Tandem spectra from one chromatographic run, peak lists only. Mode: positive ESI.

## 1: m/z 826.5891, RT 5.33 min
mass = 184.073, 540.474, 664.466, 723.539, 808.583, 826.591
I = 23, 17, 16, 19, 100, 77

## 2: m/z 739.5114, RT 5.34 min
mass = 162.957, 184.073, 262.253, 280.260, 500.484, 501.479, 503.299, 518.490, 519.494, 556.447, 650.412, 680.437, 703.559, 720.527, 720.561, 721.037, 737.134, 739.512
I = 2, 2, 1, 1, 5, 1, 1, 4, 1, 1, 1, 22, 15, 4, 3, 2, 1, 100

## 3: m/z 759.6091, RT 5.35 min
mass = 184.074, 701.557, 754.536
I = 30, 100, 11

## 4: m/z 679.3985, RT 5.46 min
mass = 59.063, 184.073, 185.075, 340.358, 415.179, 621.344
I = 10, 24, 7, 12, 5, 100

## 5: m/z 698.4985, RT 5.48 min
mass = 119.086, 184.074, 385.295, 519.366, 653.438, 677.426, 677.556, 698.497
I = 12, 16, 2, 2, 24, 2, 47, 100

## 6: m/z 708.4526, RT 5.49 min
mass = 88.113, 184.073, 701.553
I = 4, 71, 100

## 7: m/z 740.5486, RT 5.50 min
mass = 528.473, 652.462, 711.538
I = 45, 61, 100

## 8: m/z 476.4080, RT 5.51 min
mass = 431.349, 469.331, 469.364, 476.410
I = 20, 28, 100, 4

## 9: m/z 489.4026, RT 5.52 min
mass = 59.063, 167.068, 431.350, 469.329, 469.364, 476.330, 476.352, 476.423, 489.404
I = 14, 5, 57, 25, 100, 3, 3, 8, 39

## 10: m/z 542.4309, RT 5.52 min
mass = 101.061, 114.066, 215.102, 243.018, 271.044, 431.347, 469.326, 469.369, 489.365, 489.410, 507.335, 525.357, 542.431
I = 5, 38, 2, 2, 1, 23, 10, 21, 7, 28, 12, 2, 100

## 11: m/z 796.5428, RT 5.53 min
mass = 184.073, 613.477, 689.550, 704.518, 711.536, 737.463, 796.542
I = 26, 10, 5, 79, 3, 7, 100

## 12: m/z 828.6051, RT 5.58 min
mass = 184.073, 619.468, 645.479, 743.458, 769.467, 802.531, 810.595, 828.602
I = 21, 14, 4, 13, 4, 74, 65, 100

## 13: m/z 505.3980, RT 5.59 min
mass = 59.063, 139.076, 166.093, 179.072, 193.084, 203.125, 204.129, 217.121, 219.173, 307.300, 427.369, 428.339, 428.364, 428.385, 443.935, 445.196, 445.367, 505.398
I = 88, 7, 7, 7, 7, 32, 22, 10, 18, 16, 7, 19, 72, 15, 7, 10, 100, 73

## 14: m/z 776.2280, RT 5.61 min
mass = 146.982, 184.073, 299.061, 355.069, 371.100, 429.089, 445.120, 571.469, 593.452, 712.539, 717.445, 741.191, 772.544, 774.026, 776.228
I = 6, 19, 4, 9, 11, 5, 6, 9, 98, 6, 100, 5, 42, 5, 29

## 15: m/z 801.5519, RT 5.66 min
mass = 203.143, 219.174, 219.793, 219.808, 220.022, 220.038, 220.142, 220.257, 728.461, 784.522, 798.980, 801.547
I = 6, 100, 4, 3, 4, 4, 8, 6, 9, 39, 4, 67

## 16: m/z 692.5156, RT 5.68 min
mass = 184.073, 594.483, 692.520
I = 35, 100, 77

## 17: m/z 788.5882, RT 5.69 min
mass = 184.073, 547.471, 569.453, 693.443, 719.568, 730.536, 752.519, 788.582
I = 13, 6, 25, 26, 3, 64, 100, 29

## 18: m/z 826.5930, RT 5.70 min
mass = 184.073, 588.341, 643.469, 767.460, 806.505, 808.583, 826.590
I = 21, 3, 9, 11, 100, 64, 95

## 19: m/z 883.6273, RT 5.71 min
mass = 842.576, 883.628
I = 100, 44

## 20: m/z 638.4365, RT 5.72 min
mass = 88.112, 223.050, 271.211, 279.114, 327.079, 335.172, 383.143, 439.200, 453.115, 495.267, 509.180, 551.328, 551.412, 565.244, 621.308, 638.431
I = 18, 3, 4, 4, 13, 7, 14, 32, 8, 23, 18, 34, 5, 17, 100, 40

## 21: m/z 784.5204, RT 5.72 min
mass = 184.073, 219.173, 715.572
I = 46, 33, 100

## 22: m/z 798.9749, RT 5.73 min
mass = 149.021, 184.074, 219.174, 391.281, 625.516, 715.569, 766.519, 766.596, 784.575, 784.625
I = 3, 24, 57, 14, 4, 85, 4, 4, 100, 7

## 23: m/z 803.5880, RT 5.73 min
mass = 219.174, 220.177, 221.180, 620.470, 730.466, 744.463, 786.529
I = 100, 83, 21, 3, 4, 4, 33

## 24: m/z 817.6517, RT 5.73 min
mass = 184.072, 203.143, 219.174, 220.177, 221.180, 620.472, 730.534, 744.457, 786.528, 803.547, 817.640
I = 10, 4, 100, 81, 19, 10, 62, 10, 7, 58, 5

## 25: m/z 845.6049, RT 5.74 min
mass = 59.062, 184.073, 219.175, 220.178, 576.260, 620.479, 632.332, 730.487, 730.536, 757.552, 758.558, 759.565, 786.538, 803.552, 817.560, 817.638, 817.678, 818.514
I = 12, 21, 12, 6, 4, 5, 4, 3, 100, 5, 32, 4, 6, 37, 27, 4, 8, 4

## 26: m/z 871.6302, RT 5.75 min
mass = 88.113, 184.073, 577.518, 854.565
I = 4, 16, 5, 100

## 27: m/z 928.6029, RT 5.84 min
mass = 219.174, 651.531, 682.452, 784.518, 801.546, 824.525, 911.558
I = 36, 38, 3, 7, 100, 3, 7

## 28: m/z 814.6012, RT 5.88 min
mass = 184.073, 595.469, 719.455, 756.550, 778.534, 814.604
I = 15, 4, 4, 100, 28, 22

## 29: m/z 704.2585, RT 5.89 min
mass = 125.000, 184.073, 184.960, 185.076, 686.566, 702.320
I = 5, 100, 6, 30, 10, 7

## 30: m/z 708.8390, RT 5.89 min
mass = 184.073, 185.076, 186.077, 705.582, 706.581
I = 40, 16, 15, 3, 100

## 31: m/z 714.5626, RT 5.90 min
mass = 184.072, 185.077, 186.077, 502.497, 542.488, 543.499, 573.481, 666.481, 667.483, 701.327, 703.569, 704.574, 706.580, 708.528, 708.582
I = 49, 5, 5, 4, 16, 4, 20, 28, 3, 4, 100, 17, 77, 4, 21

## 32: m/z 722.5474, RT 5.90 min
mass = 184.073, 280.263, 502.496, 503.499, 520.505, 521.507, 542.489, 573.488, 666.481, 667.484, 682.446, 703.570, 704.575, 706.577, 708.585, 714.512, 714.549, 722.548
I = 38, 11, 57, 10, 58, 10, 18, 27, 34, 10, 24, 84, 19, 31, 12, 19, 9, 100

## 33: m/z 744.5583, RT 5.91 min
mass = 184.072, 502.495, 693.013, 714.562, 722.547, 723.047, 742.185, 744.551
I = 23, 1, 1, 1, 14, 6, 1, 100

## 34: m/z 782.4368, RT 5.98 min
mass = 125.000, 184.073, 184.960, 185.070, 502.327, 520.338, 780.062
I = 5, 100, 6, 5, 3, 6, 18

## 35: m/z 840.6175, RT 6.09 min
mass = 184.073, 776.568, 782.567, 840.615
I = 14, 8, 100, 30

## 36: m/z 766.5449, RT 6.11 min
mass = 184.073, 583.466, 623.502, 625.507, 706.534, 707.458, 756.546, 764.550
I = 52, 8, 40, 9, 4, 8, 17, 100

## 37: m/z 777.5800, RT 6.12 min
mass = 184.073, 583.468, 623.499, 625.509, 707.458, 727.572, 751.572, 764.554, 766.553, 777.579
I = 25, 7, 4, 5, 8, 6, 3, 8, 100, 87

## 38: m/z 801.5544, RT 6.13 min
mass = 184.073, 219.174, 603.534, 609.482, 733.473, 734.559, 756.545, 784.523, 790.031, 792.547, 801.555
I = 14, 60, 4, 7, 12, 9, 3, 11, 3, 81, 100

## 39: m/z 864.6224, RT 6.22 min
mass = 184.073, 645.483, 769.475, 806.569, 828.550, 864.620
I = 11, 4, 4, 100, 16, 18

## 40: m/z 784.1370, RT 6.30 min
mass = 125.000, 184.073, 185.076, 186.078
I = 3, 100, 23, 5

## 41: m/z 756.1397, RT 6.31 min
mass = 184.073, 185.076
I = 100, 6

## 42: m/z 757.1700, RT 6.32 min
mass = 184.073, 185.076, 755.602
I = 100, 5, 7

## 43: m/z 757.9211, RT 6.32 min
mass = 86.098, 125.000, 184.073, 184.863, 184.960, 185.066, 185.167, 496.339, 756.139
I = 3, 8, 100, 4, 7, 5, 4, 5, 16

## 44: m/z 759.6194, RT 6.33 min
mass = 86.098, 125.000, 184.073, 184.859, 184.959, 185.075, 496.337, 497.341, 757.139
I = 4, 10, 100, 9, 8, 34, 4, 5, 22

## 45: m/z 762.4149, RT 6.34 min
mass = 184.073, 185.076, 186.078, 187.080, 760.140
I = 100, 44, 41, 9, 4

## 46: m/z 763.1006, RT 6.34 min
mass = 184.072, 185.076, 186.077, 187.081, 188.082, 761.579
I = 100, 40, 47, 13, 4, 19

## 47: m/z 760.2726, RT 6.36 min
mass = 125.000, 184.074, 185.076, 186.078, 758.141
I = 5, 100, 40, 18, 8

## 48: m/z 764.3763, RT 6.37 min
mass = 184.074, 185.077, 186.078, 579.534, 623.502, 760.575
I = 36, 13, 5, 58, 100, 32

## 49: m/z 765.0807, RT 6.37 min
mass = 184.073, 579.532, 580.537, 623.502, 624.504, 748.549
I = 4, 100, 54, 97, 90, 4

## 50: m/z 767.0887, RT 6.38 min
mass = 184.074, 624.506, 758.569, 759.572, 765.532
I = 25, 4, 100, 22, 5

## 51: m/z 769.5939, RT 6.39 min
mass = 184.073, 579.534, 580.538, 752.551, 758.568, 759.572, 769.584
I = 5, 10, 100, 7, 15, 3, 15

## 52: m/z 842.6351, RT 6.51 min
mass = 184.074, 784.585, 834.598, 842.633
I = 28, 100, 53, 29

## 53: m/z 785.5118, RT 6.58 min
mass = 125.000, 184.073, 184.961, 185.076, 783.071
I = 6, 100, 6, 31, 16

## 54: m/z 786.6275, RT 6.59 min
mass = 184.073, 185.076, 186.078, 784.068
I = 100, 39, 14, 8

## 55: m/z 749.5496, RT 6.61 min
mass = 279.267, 364.260, 365.263, 385.273, 386.276, 508.280, 509.283, 607.509, 608.509, 729.585, 731.518
I = 4, 41, 31, 77, 100, 5, 7, 3, 42, 6, 5

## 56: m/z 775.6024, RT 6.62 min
mass = 184.073, 185.076, 186.078, 364.260, 365.264, 385.273, 386.276, 608.509, 749.528, 766.567, 773.108, 775.591
I = 14, 5, 3, 2, 2, 6, 8, 3, 21, 1, 1, 100

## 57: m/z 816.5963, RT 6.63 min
mass = 184.073, 550.326, 756.552, 758.567, 792.587, 808.582, 816.588
I = 25, 1, 1, 9, 19, 1, 100

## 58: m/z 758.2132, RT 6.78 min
mass = 184.074, 185.076, 744.587
I = 100, 6, 8

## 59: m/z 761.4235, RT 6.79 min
mass = 86.098, 125.000, 184.073, 184.864, 184.960, 185.076, 497.341, 759.148
I = 3, 7, 100, 4, 7, 30, 3, 17

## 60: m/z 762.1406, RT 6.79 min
mass = 125.000, 184.073, 185.076, 186.078
I = 4, 100, 28, 7

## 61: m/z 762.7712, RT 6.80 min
mass = 125.000, 184.073, 185.076, 186.078, 760.147
I = 4, 100, 46, 23, 10

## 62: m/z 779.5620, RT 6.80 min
mass = 125.000, 184.073, 185.076, 186.078, 478.328, 504.343, 577.519, 720.525, 760.584, 762.588
I = 3, 88, 33, 15, 9, 11, 5, 4, 5, 100

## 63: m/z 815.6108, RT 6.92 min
mass = 125.000, 184.073, 185.075, 186.078, 524.368, 603.530, 786.598, 815.615
I = 5, 100, 5, 4, 5, 4, 70, 68

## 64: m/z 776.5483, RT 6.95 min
mass = 184.073, 185.077, 361.273, 387.289, 390.278, 416.292, 604.537, 635.540, 745.623, 756.589
I = 41, 3, 6, 16, 7, 5, 6, 11, 20, 100

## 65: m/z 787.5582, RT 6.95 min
mass = 86.098, 125.000, 184.073, 184.864, 184.960, 185.076, 525.373, 785.082
I = 3, 8, 100, 4, 7, 31, 5, 24

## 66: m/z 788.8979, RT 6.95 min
mass = 125.000, 184.074, 185.076, 186.078, 786.080
I = 5, 100, 44, 22, 11

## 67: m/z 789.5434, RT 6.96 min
mass = 184.074, 185.077, 186.078, 787.072
I = 100, 38, 24, 6

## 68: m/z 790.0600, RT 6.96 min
mass = 125.000, 184.074, 185.077, 186.078, 187.081, 787.072
I = 3, 100, 40, 30, 4, 3

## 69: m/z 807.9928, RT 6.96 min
mass = 184.073, 185.076, 603.534, 625.513, 651.534, 749.506, 786.598, 787.603, 788.604, 789.605, 790.602, 792.556
I = 45, 4, 4, 19, 100, 27, 49, 60, 18, 14, 4, 62

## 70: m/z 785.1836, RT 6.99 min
mass = 184.073, 185.076
I = 100, 9

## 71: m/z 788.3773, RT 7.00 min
mass = 125.000, 184.073, 185.076, 186.077, 786.079
I = 4, 100, 40, 18, 10

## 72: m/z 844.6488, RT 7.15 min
mass = 184.073, 653.548, 786.599, 794.601
I = 24, 5, 100, 34

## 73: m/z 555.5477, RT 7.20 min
mass = 253.272, 264.268, 265.271, 266.274, 267.278, 283.282, 284.286, 519.522, 535.524, 537.531, 555.541
I = 4, 17, 33, 26, 8, 4, 4, 8, 8, 100, 16

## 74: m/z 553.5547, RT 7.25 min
mass = 253.271, 264.269, 265.272, 282.279, 283.282, 517.516, 535.528
I = 3, 35, 36, 4, 5, 9, 100

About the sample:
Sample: run type: pooled QC
Project: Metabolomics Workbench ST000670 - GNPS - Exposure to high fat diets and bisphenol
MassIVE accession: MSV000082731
